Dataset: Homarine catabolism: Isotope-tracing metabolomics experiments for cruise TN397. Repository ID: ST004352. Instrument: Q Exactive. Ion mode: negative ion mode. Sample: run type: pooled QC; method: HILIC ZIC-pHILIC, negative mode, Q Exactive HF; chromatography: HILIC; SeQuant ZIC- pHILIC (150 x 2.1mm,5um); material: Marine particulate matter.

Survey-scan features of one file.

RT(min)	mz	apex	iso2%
23.24	80.9640	7.0e5	-
23.30	132.9833	9.6e5	-
23.30	76.9901	6.8e5	-
23.33	74.9926	4.2e6	-
23.33	61.9871	7.0e5	-
23.41	80.9640	6.8e5	-
23.49	61.9953	5.4e6	-
23.56	80.9640	7.3e5	-
23.61	122.0349	6.7e5	-
23.61	98.0236	6.5e5	-
23.64	96.9590	8.8e5	-
23.69	61.9871	8.5e5	-
23.69	132.9833	8.5e5	-
23.73	92.0242	7.5e5	-
23.75	80.9640	9.6e5	-
23.75	82.0286	6.7e5	-
23.80	98.0236	8.0e5	-
23.84	94.9794	1.1e6	-
23.84	80.9640	9.1e5	-
23.89	62.9961	4.7e6	-
23.89	65.0133	9.5e5	-
23.90	99.0188	6.3e5	-
23.92	90.9702	3.7e6	-
23.92	80.9640	1.0e6	-
23.92	136.0506	9.2e5	-
23.92	61.9871	9.1e5	-
23.92	86.0236	8.4e5	-
23.93	106.0399	3.6e6	-
23.95	94.9794	8.5e5	-
24.01	65.0133	1.2e6	-
24.01	125.0346	7.0e5	-
24.01	132.0557	6.4e5	-
24.03	61.9952	6.0e6	-
24.03	80.9640	1.0e6	-
24.03	94.9794	9.4e5	-
24.03	99.0188	8.0e5	-
24.09	111.0189	7.0e5	-
24.10	82.0286	9.8e5	-
24.10	132.9833	8.5e5	-
24.10	125.0345	8.3e5	-
24.10	96.9686	6.9e5	-
24.10	113.0345	6.3e5	-
24.12	86.0236	1.1e6	-
24.13	95.0239	9.8e5	-
24.13	75.0075	8.4e5	-
24.15	136.0506	1.2e6	-
24.15	97.0396	7.1e5	-
24.15	134.0350	6.4e5	-
24.17	96.9686	6.3e5	-
24.29	80.9640	1.0e6	-
24.37	76.9868	1.2e6	-
24.37	95.0239	1.1e6	-
24.37	82.0286	1.0e6	-
24.37	134.0349	6.9e5	-
24.40	74.0235	9.9e5	-
24.42	107.0355	7.4e5	-
24.45	97.0396	7.8e5	-
24.46	122.0349	1.3e6	-
24.46	76.9868	1.2e6	-
24.46	80.9640	1.0e6	-
24.46	82.0286	9.1e5	-
24.46	111.0189	7.1e5	-
24.48	65.0133	1.2e6	-
24.48	95.0239	1.0e6	-
24.54	82.0286	9.7e5	-
24.54	108.0192	7.2e5	-
24.55	91.0290	1.6e6	-
24.57	113.0345	7.4e5	-
24.62	95.0239	1.0e6	-
24.62	134.0350	7.2e5	-
24.69	61.0165	8.2e5	-
24.75	111.0189	8.1e5	-
24.75	113.0345	7.9e5	-
24.77	83.0239	5.5e6	-
24.77	68.0129	3.8e6	-
24.77	109.0396	3.6e6	-
24.77	98.0236	1.7e6	-
24.77	65.0133	1.4e6	-
24.77	86.0236	1.3e6	-
24.77	92.0242	1.2e6	-
24.77	95.0239	1.2e6	-
24.77	107.0239	1.2e6	-
24.77	82.0286	1.1e6	-
24.77	99.0188	1.1e6	-
24.77	75.0075	9.8e5	-
24.77	125.0346	9.2e5	-
24.77	96.0079	8.6e5	-
24.77	66.0085	7.6e5	-
24.77	108.0192	7.1e5	-
24.77	134.0350	7.0e5	-
24.77	69.0082	6.8e5	-
24.83	65.9973	7.3e5	-
24.86	80.9640	1.2e6	-
24.86	113.0345	7.1e5	-
24.92	95.0239	1.1e6	-
